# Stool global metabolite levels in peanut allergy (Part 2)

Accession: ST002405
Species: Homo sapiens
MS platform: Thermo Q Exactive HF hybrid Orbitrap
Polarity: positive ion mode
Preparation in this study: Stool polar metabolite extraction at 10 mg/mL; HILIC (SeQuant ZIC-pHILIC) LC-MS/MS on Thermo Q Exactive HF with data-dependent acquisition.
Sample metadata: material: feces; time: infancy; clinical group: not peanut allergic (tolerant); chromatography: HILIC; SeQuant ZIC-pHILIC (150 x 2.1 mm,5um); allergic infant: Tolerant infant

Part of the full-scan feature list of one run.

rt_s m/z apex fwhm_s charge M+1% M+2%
392 131.0707 1.8e5 10 - - -
392 260.0913 1.5e5 16 - - -
392 231.0849 1.5e5 10 - - -
392 185.0926 1.4e5 21 - - -
392 310.1743 1.0e5 35 - - -
392 224.0926 1.0e5 28 - - -
392 245.0626 9.9e4 20 - - -
394 206.1027 4.9e5 51 - - -
394 213.0873 3.7e5 22 - - -
394 226.1282 1.9e5 40 - - -
394 171.0370 1.8e5 19 - - -
394 171.1179 1.7e5 10 - - -
394 158.1180 1.6e5 22 - - -
394 276.1566 1.4e5 26 - - -
394 321.1427 1.3e5 26 - - -
394 211.1067 1.2e5 15 - - -
394 166.0348 1.0e5 8 - - -
395 250.1273 2.3e5 10 - - -
395 156.0659 2.0e5 41 - - -
395 213.0993 1.9e5 15 - - -
395 126.0555 1.4e5 19 - - -
395 180.1023 1.3e5 16 - - -
397 293.1480 2.0e5 27 - - -
397 264.0990 1.8e5 16 - - -
397 72.0815 1.7e5 8 - - -
397 176.1282 1.2e5 25 - - -
397 249.1276 1.0e5 11 - - -
398 197.0924 5.3e5 21 1 12 -
398 237.0892 2.7e5 21 1 21 -
398 171.1166 2.2e5 22 - - -
398 110.0605 2.0e5 21 - - -
398 283.1023 1.5e5 19 - - -
398 185.0923 1.2e5 18 - - -
398 349.1618 1.2e5 28 - - -
398 133.0693 9.9e4 19 - - -
400 203.1029 5.9e5 21 - - -
400 167.0698 3.5e5 17 - - -
400 293.1505 2.7e5 20 - - -
400 234.1345 2.1e5 34 - - -
400 172.0739 2.1e5 19 - - -
